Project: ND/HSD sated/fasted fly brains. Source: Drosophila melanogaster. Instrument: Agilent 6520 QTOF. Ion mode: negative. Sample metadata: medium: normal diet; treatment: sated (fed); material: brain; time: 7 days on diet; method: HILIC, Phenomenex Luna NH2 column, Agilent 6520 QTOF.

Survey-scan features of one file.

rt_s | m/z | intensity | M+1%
1650 | 291.084 | 1.3e3 | -
1650 | 699.496 | 9.5e2 | 43
1650 | 855.453 | 9.2e2 | -
1650 | 644.501 | 8.0e2 | -
1650 | 775.455 | 7.6e2 | -
1650 | 673.481 | 7.2e2 | -
1651 | 536.807 | 2.6e3 | -
1651 | 501.841 | 1.2e3 | -
1652 | 138.937 | 1.3e3 | -
1654 | 631.253 | 1.5e3 | -
1654 | 475.299 | 1.2e3 | -
1655 | 283.265 | 1.9e3 | 26
1655 | 330.911 | 1.1e3 | -
1655 | 174.058 | 9.5e2 | -
1656 | 213.013 | 2.1e3 | 18
1656 | 285.100 | 9.6e2 | -
1656 | 553.824 | 8.8e2 | -
1656 | 516.811 | 7.2e2 | -
1657 | 501.836 | 1.1e3 | -
1658 | 260.919 | 1.3e3 | -
1658 | 372.869 | 9.7e2 | -
1658 | 537.806 | 9.0e2 | -
1658 | 176.931 | 8.5e2 | -
1659 | 413.858 | 1.6e3 | -
1659 | 372.864 | 9.3e2 | -
1660 | 595.793 | 8.6e2 | -
1660 | 550.767 | 7.4e2 | -
1660 | 516.796 | 7.2e2 | -
1661 | 209.934 | 1.0e3 | -
1661 | 313.908 | 7.2e2 | -
1662 | 435.082 | 9.8e2 | -
1662 | 742.537 | 7.3e2 | -
1666 | 291.084 | 1.2e3 | -
1668 | 314.902 | 1.2e3 | -
1668 | 374.856 | 9.2e2 | -
1670 | 594.776 | 2.0e3 | 54
1670 | 501.839 | 1.1e3 | -
1670 | 225.511 | 8.8e2 | -
1670 | 194.903 | 8.2e2 | -
1671 | 314.905 | 1.1e3 | -
1671 | 734.768 | 8.0e2 | -
1671 | 233.046 | 7.8e2 | -
1672 | 630.796 | 7.9e2 | 54
1674 | 455.835 | 1.8e3 | -
1674 | 285.048 | 1.2e3 | -
1674 | 330.915 | 1.1e3 | -
1674 | 173.077 | 1.1e3 | -
1674 | 595.791 | 1.1e3 | -
1674 | 596.808 | 1.0e3 | -
1674 | 372.863 | 8.2e2 | -
1674 | 272.882 | 7.5e2 | -
1675 | 516.808 | 9.6e2 | -
1675 | 138.935 | 9.0e2 | -
1675 | 356.992 | 7.6e2 | -
1675 | 293.179 | 7.5e2 | -
1676 | 459.829 | 7.2e2 | -
1677 | 288.909 | 2.9e3 | -
1678 | 174.061 | 8.9e2 | -
1679 | 710.977 | 8.5e2 | -
1680 | 330.915 | 1.4e3 | -
1680 | 339.900 | 9.9e2 | -
1680 | 166.020 | 8.6e2 | -
1680 | 724.482 | 8.4e2 | -
1682 | 257.925 | 1.9e3 | -
1682 | 374.852 | 7.8e2 | -
1683 | 330.982 | 8.3e2 | -
1684 | 173.079 | 9.3e2 | -
1685 | 723.481 | 1.3e3 | -
1686 | 710.475 | 1.1e3 | 64
1687 | 260.922 | 9.5e2 | -
1688 | 291.088 | 9.6e2 | -
1689 | 379.908 | 9.0e2 | -
1689 | 372.867 | 8.9e2 | -
1689 | 155.059 | 7.2e2 | -
1690 | 723.983 | 1.2e3 | -
1690 | 657.797 | 9.3e2 | -
1690 | 371.868 | 9.0e2 | -
1691 | 710.467 | 8.1e2 | 107
1691 | 366.887 | 7.3e2 | -
1692 | 330.916 | 1.2e3 | -
1692 | 478.835 | 9.5e2 | -
1693 | 291.084 | 1.2e3 | -
1694 | 254.905 | 9.7e2 | -
1695 | 658.790 | 8.0e2 | -
1696 | 435.085 | 1.3e3 | -
1697 | 171.139 | 1.1e3 | -
1698 | 554.817 | 9.8e2 | -
1698 | 253.021 | 8.1e2 | -
1699 | 710.974 | 8.3e2 | 44
1701 | 455.839 | 1.3e3 | -
1701 | 198.951 | 8.1e2 | -
1703 | 413.877 | 1.2e3 | -
1703 | 968.005 | 9.3e2 | -
1704 | 537.808 | 8.4e2 | -
1704 | 724.487 | 7.7e2 | -
1704 | 417.077 | 7.7e2 | -
1705 | 208.070 | 1.5e3 | -
1705 | 311.908 | 1.2e3 | -
1706 | 174.058 | 7.5e2 | -
1707 | 613.786 | 8.3e2 | -
1707 | 434.970 | 7.8e2 | -
1707 | 516.809 | 7.4e2 | -
1708 | 150.937 | 9.4e2 | -
1708 | 354.857 | 9.3e2 | -
1708 | 177.038 | 8.0e2 | -
1708 | 198.955 | 7.3e2 | -
1709 | 413.824 | 1.1e3 | -
1709 | 314.902 | 1.0e3 | -
1709 | 442.870 | 9.4e2 | -
1710 | 330.911 | 1.0e3 | -
1710 | 152.934 | 7.7e2 | -
1711 | 353.855 | 9.4e2 | -
1712 | 339.898 | 9.9e2 | -
1713 | 196.906 | 1.1e3 | -
1713 | 193.056 | 8.3e2 | -
1714 | 173.076 | 9.8e2 | -
1714 | 1034.995 | 7.3e2 | -
1715 | 287.912 | 1.2e3 | -
1715 | 553.821 | 1.0e3 | -
1715 | 353.859 | 8.8e2 | -
1715 | 293.177 | 8.4e2 | -
1716 | 260.919 | 9.1e2 | -
1718 | 478.838 | 8.2e2 | -
1718 | 192.069 | 7.3e2 | -
1719 | 294.890 | 1.7e3 | -
1719 | 214.913 | 1.3e3 | -
1719 | 595.783 | 8.7e2 | -
1720 | 519.848 | 1.6e3 | -
1721 | 537.803 | 8.6e2 | -
1721 | 98.953 | 7.8e2 | -
1723 | 196.905 | 9.5e2 | -
1724 | 639.782 | 9.7e2 | -
1724 | 682.789 | 8.1e2 | -
1725 | 354.853 | 9.4e2 | -
1726 | 194.940 | 1.7e3 | -
1726 | 723.976 | 7.7e2 | 52
1727 | 554.820 | 1.0e3 | -
1728 | 192.903 | 1.6e3 | -
1728 | 430.835 | 1.4e3 | -
1728 | 637.784 | 8.0e2 | -
1730 | 177.041 | 7.9e2 | -
1731 | 233.044 | 9.4e2 | -
1731 | 374.853 | 8.8e2 | -
1731 | 212.918 | 7.8e2 | -
1732 | 138.936 | 9.1e2 | -
1732 | 199.170 | 7.7e2 | -
1733 | 150.935 | 9.9e2 | -
1734 | 173.077 | 8.7e2 | -
1735 | 150.938 | 1.0e3 | -
1736 | 332.908 | 7.4e2 | -
1737 | 260.920 | 1.0e3 | -
1738 | 196.904 | 9.1e2 | -
1740 | 176.930 | 8.7e2 | -
1740 | 366.888 | 8.1e2 | -
1740 | 622.818 | 7.6e2 | -
1741 | 681.794 | 7.6e2 | -
1742 | 516.803 | 7.3e2 | -
1743 | 177.044 | 8.6e2 | -
1744 | 416.873 | 1.3e3 | -
1744 | 520.846 | 1.1e3 | -
1744 | 371.865 | 7.4e2 | -
1745 | 171.139 | 1.3e3 | -
1745 | 374.857 | 7.6e2 | -
1747 | 379.911 | 7.9e2 | -
1747 | 760.766 | 7.8e2 | 34
1747 | 358.876 | 7.4e2 | -
1748 | 330.914 | 1.1e3 | -
1748 | 682.783 | 7.5e2 | -
1749 | 285.049 | 1.2e3 | -
1750 | 339.896 | 8.6e2 | -
1750 | 233.048 | 7.9e2 | -
1751 | 194.938 | 1.8e3 | -
1751 | 553.816 | 8.4e2 | -
1752 | 312.907 | 2.4e3 | -
1752 | 186.974 | 1.2e3 | -
1753 | 441.869 | 1.2e3 | -
1753 | 253.020 | 1.0e3 | -
1753 | 379.907 | 9.6e2 | -
1753 | 354.856 | 9.5e2 | -
1753 | 596.808 | 8.8e2 | -
1753 | 138.935 | 8.7e2 | -
1754 | 318.888 | 1.9e3 | -
1754 | 255.235 | 1.8e3 | -
1754 | 257.926 | 1.6e3 | -
1754 | 399.859 | 9.7e2 | -
1754 | 173.078 | 9.1e2 | -
1754 | 272.881 | 8.1e2 | -
1754 | 177.042 | 7.3e2 | -
1755 | 208.070 | 1.8e3 | -
1755 | 285.098 | 1.5e3 | -
1755 | 413.874 | 1.4e3 | -
1755 | 413.824 | 1.3e3 | -
1755 | 294.892 | 1.2e3 | -
1755 | 364.890 | 1.1e3 | -
1755 | 196.903 | 9.5e2 | -
1755 | 152.931 | 8.8e2 | -
1755 | 233.043 | 8.1e2 | -
1755 | 313.906 | 7.9e2 | -
1756 | 199.171 | 7.5e2 | -
1756 | 198.955 | 7.4e2 | -
